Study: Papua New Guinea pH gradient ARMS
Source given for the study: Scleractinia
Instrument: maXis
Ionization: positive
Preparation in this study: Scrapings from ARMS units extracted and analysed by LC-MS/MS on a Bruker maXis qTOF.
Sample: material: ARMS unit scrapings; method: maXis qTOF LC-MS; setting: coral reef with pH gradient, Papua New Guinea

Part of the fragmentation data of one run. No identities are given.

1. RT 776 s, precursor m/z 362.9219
90.979(191) / 158.963(999) / 162.014(78) / 176.971(106) / 181.085(100) / 209.076(64) / 226.951(392) / 227.956(66) / 230.062(97) / 231.064(84) / 232.073(120) / 233.877(77) / 238.035(80) / 240.056(268) / 241.069(106) / 242.066(175) / 243.125(33) / 259.167(40) / 295.089(113) / 301.213(80)

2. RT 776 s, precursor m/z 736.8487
90.983(92) / 158.965(202) / 159.979(58) / 226.950(999) / 227.952(249) / 228.960(91) / 242.926(75) / 294.933(146) / 336.919(79) / 362.929(270) / 362.987(64) / 369.198(58) / 430.915(299) / 431.904(75) / 433.929(72) / 447.912(61) / 463.053(82) / 465.077(58) / 465.180(61) / 469.918(64) / 476.885(74) / 498.892(259) / 499.903(116) / 500.915(82) / 531.873(79) / 566.887(245) / 567.892(59) / 568.898(62) / 580.280(74) / 634.865(117) / 636.336(62) / 673.172(62) / 688.548(79) / 699.611(67) / 702.863(132) / 725.648(59)

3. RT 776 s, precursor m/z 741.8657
108.950(109) / 122.104(132) / 158.963(129) / 174.930(127) / 200.948(326) / 216.926(158) / 226.951(919) / 228.954(166) / 242.926(140) / 265.962(572) / 266.958(129) / 270.977(129) / 295.941(160) / 333.962(176) / 336.923(999) / 362.921(153) / 378.905(109) / 404.915(137) / 430.911(205) / 442.997(111) / 453.167(109) / 463.118(116) / 466.211(109) / 469.931(127) / 472.898(116) / 495.823(119) / 504.833(119) / 506.861(116) / 540.905(111) / 542.857(116) / 556.853(122) / 579.921(111) / 608.886(114) / 621.885(109) / 650.918(132) / 739.631(197)

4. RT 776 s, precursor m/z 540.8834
108.948(158) / 129.991(203) / 130.993(179) / 135.000(141) / 140.954(182) / 158.961(203) / 197.968(137) / 197.986(206) / 200.951(999) / 219.098(148) / 226.949(704) / 227.223(93) / 242.920(148) / 244.919(165) / 268.930(165) / 273.183(86) / 298.834(106) / 298.913(158) / 303.160(175) / 311.011(100) / 338.931(158) / 381.124(144) / 476.316(144) / 497.287(89) / 520.574(165) / 537.497(192) / 539.348(141)

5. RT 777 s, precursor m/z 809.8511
149.066(196) / 150.127(429) / 151.133(182) / 158.963(343) / 174.936(161) / 176.934(168) / 200.951(364) / 226.951(999) / 229.051(151) / 233.111(179) / 242.925(302) / 253.109(185) / 265.968(182) / 266.969(151) / 305.028(189) / 336.929(264) / 359.183(168) / 362.927(233) / 401.934(240) / 404.914(419) / 405.923(216) / 430.916(378) / 434.892(179) / 462.865(161) / 468.900(182) / 470.942(161) / 472.901(172) / 537.907(179) / 540.893(182) / 634.887(155) / 645.890(179) / 651.878(158) / 709.824(158) / 715.876(182) / 763.859(165) / 796.814(158)

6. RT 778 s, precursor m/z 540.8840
107.963(118) / 111.905(103) / 129.984(341) / 130.987(105) / 132.985(94) / 135.002(133) / 158.965(111) / 174.933(125) / 199.985(140) / 200.950(999) / 202.215(59) / 203.090(138) / 216.920(68) / 226.953(323) / 227.940(94) / 227.961(101) / 242.945(50) / 253.175(66) / 254.949(81) / 254.990(122) / 261.115(74) / 263.162(105) / 265.956(205) / 268.936(111) / 268.979(85) / 270.987(87) / 277.138(122) / 339.169(63) / 362.907(85) / 370.089(61) / 409.938(96) / 539.228(70)

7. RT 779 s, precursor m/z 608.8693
129.988(277) / 132.966(105) / 137.012(143) / 158.963(282) / 158.984(151) / 194.085(131) / 197.976(134) / 200.955(999) / 201.951(105) / 202.951(97) / 226.952(642) / 228.951(243) / 230.985(129) / 242.928(250) / 265.958(683) / 268.966(95) / 269.233(129) / 290.101(102) / 307.947(112) / 313.208(117) / 326.088(105) / 334.967(85) / 336.928(627) / 362.921(100) / 375.935(139) / 378.893(151) / 398.874(112) / 411.972(107) / 430.949(105) / 434.883(160) / 446.914(151) / 453.175(117) / 464.510(78) / 468.848(114) / 470.824(114) / 509.948(80)

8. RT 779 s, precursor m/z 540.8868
130.988(148) / 134.998(317) / 158.962(171) / 159.964(134) / 174.943(131) / 197.997(134) / 200.950(999) / 201.949(143) / 211.095(171) / 226.949(797) / 227.958(128) / 242.927(106) / 244.144(63) / 265.962(320) / 266.958(100) / 267.056(114) / 269.090(134) / 270.990(163) / 281.281(128) / 290.142(123) / 311.934(154) / 353.091(148) / 370.836(148) / 428.160(140) / 437.277(97) / 499.285(54) / 539.283(108) / 539.343(100)

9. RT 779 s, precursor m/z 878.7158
158.963(349) / 200.948(248) / 226.950(999) / 234.157(209) / 242.913(275) / 242.947(263) / 244.918(205) / 265.960(356) / 294.928(341) / 313.268(194) / 320.317(198) / 335.222(221) / 336.923(267) / 362.931(403) / 401.939(240) / 404.918(205) / 405.899(236) / 430.914(833) / 446.888(337) / 469.924(240) / 472.900(635) / 472.947(186) / 474.940(279) / 540.888(279) / 541.876(267) / 597.463(190) / 597.497(228) / 606.918(244) / 608.879(356) / 609.875(205) / 641.845(198) / 673.915(205) / 744.940(198) / 774.866(240) / 875.708(615) / 878.726(620)

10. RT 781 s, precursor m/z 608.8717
106.969(88) / 129.988(75) / 158.961(271) / 174.938(52) / 197.971(78) / 200.951(999) / 201.954(62) / 202.141(73) / 211.068(59) / 216.920(98) / 221.973(62) / 226.950(425) / 237.151(55) / 242.925(209) / 265.955(88) / 268.962(75) / 294.940(145) / 310.916(75) / 311.931(79) / 313.740(47) / 323.187(71) / 335.109(56) / 336.926(233) / 339.162(79) / 362.943(65) / 405.201(58) / 419.328(52) / 430.901(66) / 446.897(68) / 447.927(55) / 448.889(62) / 498.898(66) / 501.921(78) / 514.908(63) / 519.271(50) / 566.881(66)

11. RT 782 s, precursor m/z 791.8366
158.964(108) / 197.997(110) / 226.949(999) / 242.926(108) / 243.941(138) / 265.958(96) / 282.986(108) / 361.241(108) / 362.925(328) / 378.895(136) / 397.038(103) / 430.771(96) / 430.911(823) / 431.920(103) / 453.107(154) / 469.911(115) / 473.903(112) / 498.904(150) / 499.903(96) / 515.888(96) / 522.969(110) / 540.887(192) / 566.879(119) / 572.882(112) / 590.154(154) / 608.885(124) / 634.890(115) / 635.900(105) / 636.877(103) / 651.856(173) / 676.867(185) / 718.844(140) / 744.834(150) / 745.852(157) / 753.262(98) / 789.660(105)

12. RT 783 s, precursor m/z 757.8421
158.960(140) / 199.144(123) / 200.948(83) / 226.951(999) / 227.954(102) / 265.963(153) / 294.943(100) / 295.947(83) / 336.930(94) / 352.901(102) / 362.926(327) / 363.916(83) / 384.137(81) / 403.028(87) / 404.922(113) / 420.882(123) / 430.913(563) / 469.913(119) / 472.890(104) / 487.086(96) / 488.873(215) / 513.987(94) / 537.923(121) / 553.157(91) / 566.870(85) / 608.872(106) / 624.845(193) / 651.856(96) / 661.740(136) / 676.868(174) / 684.818(121) / 702.872(136) / 704.873(94) / 754.513(115) / 755.131(87) / 755.443(134)

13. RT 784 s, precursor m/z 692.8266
137.052(69) / 158.965(214) / 200.954(212) / 216.924(148) / 217.932(77) / 219.914(87) / 226.949(999) / 227.955(70) / 243.935(63) / 265.964(99) / 284.910(121) / 288.963(72) / 294.933(139) / 333.951(86) / 335.991(68) / 336.926(160) / 337.916(76) / 352.900(135) / 353.928(72) / 354.891(98) / 362.916(87) / 402.944(63) / 421.886(70) / 423.314(88) / 430.913(197) / 434.888(79) / 472.893(110) / 473.895(117) / 475.868(72) / 502.849(69) / 502.893(63) / 530.869(65) / 540.889(61) / 545.056(69) / 570.860(70) / 639.044(63)

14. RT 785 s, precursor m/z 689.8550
158.965(201) / 174.938(162) / 200.952(145) / 216.921(159) / 226.949(999) / 227.000(140) / 227.973(131) / 265.955(142) / 269.939(176) / 281.925(154) / 284.910(162) / 289.136(145) / 294.932(137) / 336.924(237) / 352.895(257) / 362.928(154) / 404.916(137) / 414.957(120) / 420.886(444) / 430.913(673) / 469.908(159) / 472.893(204) / 488.876(173) / 498.908(363) / 537.920(170) / 540.887(193) / 540.893(218) / 556.884(156) / 557.885(114) / 566.884(332) / 570.861(114) / 582.808(162) / 608.873(232) / 609.870(195) / 673.885(165) / 686.636(145)

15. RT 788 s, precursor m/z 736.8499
158.963(221) / 221.884(23) / 226.950(999) / 227.954(74) / 228.951(29) / 238.052(20) / 242.919(26) / 294.938(195) / 336.918(27) / 361.933(36) / 362.926(452) / 363.926(45) / 364.924(44) / 365.105(21) / 430.913(731) / 431.919(26) / 432.918(31) / 479.321(24) / 490.866(21) / 498.901(205) / 499.915(26) / 562.846(36) / 566.888(271) / 567.886(63) / 568.889(21) / 572.181(26) / 599.867(21) / 634.878(166) / 635.861(22) / 636.897(21) / 638.857(22) / 695.651(22) / 702.861(175) / 703.857(69) / 703.915(21) / 704.868(23)

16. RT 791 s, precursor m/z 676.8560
106.950(60) / 146.985(60) / 158.961(258) / 174.938(63) / 176.935(61) / 200.950(999) / 201.030(56) / 201.948(60) / 221.146(58) / 226.950(636) / 227.953(90) / 242.933(58) / 244.921(70) / 265.951(60) / 268.937(120) / 294.933(83) / 310.906(60) / 336.923(398) / 337.925(118) / 351.170(51) / 362.927(88) / 365.934(65) / 367.142(56) / 378.902(58) / 404.912(86) / 405.921(52) / 430.905(319) / 431.927(139) / 442.865(59) / 446.896(84) / 446.958(53) / 488.844(52) / 498.922(56) / 515.898(69) / 517.117(58) / 628.236(61)

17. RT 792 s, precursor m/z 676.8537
90.983(70) / 106.962(60) / 158.978(324) / 159.982(60) / 174.967(62) / 200.974(999) / 201.986(65) / 226.977(662) / 227.982(63) / 238.931(52) / 242.956(74) / 266.005(66) / 310.949(61) / 318.905(67) / 336.964(411) / 337.967(104) / 338.966(52) / 362.970(157) / 363.973(48) / 378.952(104) / 380.954(56) / 403.930(48) / 404.963(123) / 405.003(65) / 430.967(184) / 431.957(65) / 444.915(61) / 446.939(89) / 492.172(58) / 498.972(50) / 515.943(55) / 546.836(68) / 582.921(55) / 622.914(56) / 634.612(52) / 634.928(88)

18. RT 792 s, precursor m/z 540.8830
106.962(70) / 129.998(79) / 135.017(87) / 158.978(137) / 160.874(54) / 160.995(66) / 174.969(68) / 175.978(58) / 176.957(46) / 200.974(999) / 201.977(82) / 202.977(66) / 226.977(372) / 227.957(58) / 227.986(58) / 238.938(48) / 242.949(129) / 242.970(82) / 249.126(79) / 249.176(73) / 261.976(88) / 262.943(73) / 264.951(69) / 288.973(64) / 298.964(61) / 310.958(59) / 311.963(58) / 336.964(70) / 362.979(66) / 364.904(47) / 366.141(61) / 374.929(59) / 378.963(175) / 418.905(72) / 446.948(55) / 449.008(59)

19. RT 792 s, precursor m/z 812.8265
158.983(377) / 200.972(112) / 226.976(999) / 242.956(369) / 294.968(130) / 310.960(120) / 336.963(795) / 337.973(120) / 362.963(468) / 378.953(133) / 380.934(109) / 400.956(141) / 401.998(144) / 404.963(808) / 408.958(135) / 413.009(109) / 424.958(125) / 430.962(715) / 442.922(138) / 469.976(268) / 472.955(343) / 473.967(165) / 498.957(205) / 514.943(120) / 540.944(385) / 566.966(194) / 567.980(133) / 575.943(130) / 578.899(114) / 608.953(138) / 648.977(141) / 649.931(125) / 650.943(128) / 651.941(226) / 770.962(109) / 786.901(112)

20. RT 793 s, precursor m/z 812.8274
174.928(159) / 176.926(184) / 200.954(224) / 226.942(999) / 242.913(405) / 265.947(205) / 308.888(144) / 319.058(245) / 336.911(162) / 362.910(530) / 378.880(138) / 381.163(153) / 401.938(159) / 404.903(135) / 408.460(147) / 430.894(395) / 439.133(150) / 472.884(368) / 472.925(138) / 498.884(187) / 540.879(398) / 542.904(135) / 566.884(147) / 567.867(141) / 605.873(147) / 608.840(273) / 634.919(138) / 676.828(408) / 677.829(156) / 702.819(196) / 702.939(138) / 745.762(224) / 760.810(169) / 770.797(147) / 770.872(150) / 788.795(175)

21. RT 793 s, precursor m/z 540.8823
106.948(69) / 129.986(59) / 158.956(321) / 174.076(51) / 174.930(68) / 174.945(45) / 198.911(73) / 200.943(999) / 201.949(48) / 220.934(55) / 222.923(59) / 226.942(414) / 236.914(56) / 238.943(48) / 242.921(117) / 246.943(64) / 248.936(51) / 262.912(59) / 273.902(70) / 288.911(83) / 292.906(56) / 334.837(65) / 334.880(75) / 336.908(67) / 336.949(46) / 337.848(64) / 360.886(49) / 378.897(55) / 380.867(55) / 390.836(69) / 397.839(58) / 400.877(61) / 408.866(82) / 470.852(48) / 501.767(85) / 539.265(63)

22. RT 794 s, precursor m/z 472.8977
90.973(331) / 130.978(153) / 134.988(288) / 145.051(301) / 158.956(196) / 174.941(257) / 175.951(244) / 199.934(205) / 200.064(175) / 200.875(148) / 200.943(999) / 221.052(83) / 226.941(358) / 236.908(432) / 242.913(205) / 247.932(140) / 255.106(166) / 256.150(240) / 272.928(140) / 300.910(196) / 308.850(161) / 317.085(166) / 367.139(118) / 471.198(188)

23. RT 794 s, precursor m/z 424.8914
90.974(190) / 143.002(62) / 152.933(87) / 154.008(72) / 159.960(60) / 193.106(62) / 193.169(52) / 193.250(31) / 208.903(122) / 214.906(75) / 220.925(999) / 221.923(81) / 222.930(106) / 224.910(89) / 226.945(159) / 232.923(128) / 238.941(99) / 239.160(97) / 239.930(85) / 245.963(120) / 250.932(52) / 252.122(112) / 262.916(114) / 288.909(101) / 289.186(48) / 307.161(118) / 352.871(85) / 397.848(79) / 423.209(99)

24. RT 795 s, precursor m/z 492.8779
90.974(78) / 106.944(55) / 158.957(140) / 180.955(78) / 194.924(86) / 200.941(60) / 220.926(999) / 221.928(141) / 222.931(97) / 226.943(169) / 236.915(83) / 256.945(79) / 282.895(78) / 286.879(50) / 288.910(678) / 289.913(169) / 290.915(54) / 292.889(73) / 319.778(83) / 336.848(57) / 336.902(69) / 344.872(64) / 350.885(118) / 351.825(62) / 354.867(61) / 356.176(54) / 359.063(67) / 373.110(62) / 376.890(67) / 380.861(68) / 391.026(78) / 416.200(94) / 425.217(60) / 431.259(54) / 457.221(67) / 491.294(76)

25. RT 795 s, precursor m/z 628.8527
90.975(38) / 158.956(146) / 159.960(64) / 161.978(34) / 200.939(36) / 216.911(37) / 220.927(95) / 226.942(270) / 227.941(40) / 238.945(33) / 271.947(60) / 278.883(43) / 288.848(48) / 288.911(999) / 289.037(38) / 289.919(73) / 290.915(41) / 292.904(32) / 293.037(36) / 298.888(37) / 300.904(42) / 330.906(33) / 350.880(80) / 356.904(60) / 383.140(37) / 388.213(38) / 398.893(33) / 421.867(36) / 422.857(35) / 424.877(85) / 456.915(35) / 466.872(83) / 500.174(41) / 511.152(41) / 530.811(44) / 548.848(35)

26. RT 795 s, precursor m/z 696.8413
106.946(94) / 158.957(133) / 200.946(121) / 220.920(143) / 226.944(189) / 242.915(88) / 270.970(67) / 288.865(63) / 288.910(999) / 289.914(120) / 290.919(109) / 291.941(57) / 301.111(55) / 336.911(60) / 346.863(63) / 348.868(57) / 352.879(55) / 356.897(213) / 362.906(59) / 368.068(72) / 376.844(64) / 378.883(73) / 418.868(121) / 424.876(353) / 430.862(75) / 430.889(65) / 466.870(57) / 486.842(58) / 486.937(74) / 486.981(91) / 487.845(84) / 492.860(59) / 496.818(62) / 534.858(64) / 536.788(58) / 690.821(90)

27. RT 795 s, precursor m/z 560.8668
106.946(162) / 158.958(262) / 174.929(73) / 194.930(53) / 200.942(69) / 209.943(53) / 220.924(880) / 221.925(117) / 225.920(72) / 226.939(217) / 227.947(65) / 238.938(64) / 242.920(83) / 268.867(60) / 282.902(73) / 282.952(55) / 286.889(65) / 288.909(999) / 289.908(82) / 291.971(65) / 300.890(71) / 302.913(88) / 305.878(71) / 309.947(74) / 350.885(69) / 350.934(60) / 353.844(73) / 362.867(62) / 420.878(55) / 442.842(59) / 455.822(54) / 464.810(58) / 466.825(62) / 486.855(86) / 524.817(54) / 558.824(67)

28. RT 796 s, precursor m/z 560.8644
51.029(72) / 158.983(201) / 174.948(84) / 206.976(69) / 220.961(999) / 221.962(92) / 226.979(116) / 238.965(79) / 242.977(69) / 262.961(87) / 271.134(88) / 288.951(769) / 289.955(76) / 290.959(110) / 304.987(70) / 326.947(67) / 330.947(159) / 350.918(79) / 354.930(119) / 356.948(114) / 359.931(99) / 363.375(73) / 370.934(73) / 374.933(85) / 404.953(104) / 413.909(81) / 420.936(81) / 422.935(78) / 443.821(72) / 454.912(69) / 455.120(75) / 487.932(70) / 496.910(70) / 538.890(69) / 556.848(75) / 559.077(79)

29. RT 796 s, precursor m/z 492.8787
90.988(86) / 158.982(148) / 200.823(38) / 205.983(93) / 220.960(999) / 221.968(113) / 226.975(78) / 230.958(98) / 232.956(93) / 238.965(76) / 243.955(58) / 262.961(81) / 264.894(66) / 278.926(105) / 288.958(530) / 289.959(143) / 290.952(70) / 310.953(53) / 313.224(65) / 328.936(38) / 336.922(81) / 350.929(63) / 351.929(76) / 365.191(93) / 370.949(78) / 372.949(57) / 375.166(57) / 376.915(78) / 418.921(138) / 422.887(48) / 440.899(48) / 479.911(76) / 491.340(65)

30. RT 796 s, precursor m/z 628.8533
158.982(149) / 200.970(57) / 220.962(287) / 226.977(92) / 272.978(91) / 278.930(75) / 284.965(83) / 288.954(999) / 290.048(72) / 290.970(66) / 291.018(54) / 322.921(56) / 329.879(63) / 354.920(78) / 356.958(151) / 357.187(70) / 362.954(83) / 380.901(76) / 414.951(53) / 418.946(95) / 424.886(67) / 424.950(73) / 427.956(85) / 432.903(73) / 445.907(64) / 446.908(66) / 448.879(59) / 466.898(67) / 486.922(64) / 496.924(56) / 518.943(54) / 534.868(59) / 538.895(83) / 550.923(53) / 558.865(67) / 622.917(136)

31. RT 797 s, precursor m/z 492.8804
90.975(121) / 140.144(145) / 158.968(113) / 195.062(126) / 214.910(94) / 220.933(999) / 221.934(76) / 222.930(111) / 223.940(113) / 226.953(163) / 232.934(136) / 236.930(101) / 238.950(81) / 240.923(141) / 263.129(91) / 288.921(518) / 290.932(81) / 292.124(133) / 292.894(91) / 299.859(96) / 304.922(74) / 310.880(116) / 326.929(49) / 350.899(76) / 354.881(118) / 360.877(168) / 368.876(96) / 378.145(76) / 394.867(89) / 418.862(79) / 424.892(79) / 426.851(79) / 434.844(52) / 456.897(96) / 478.798(178) / 491.316(89)
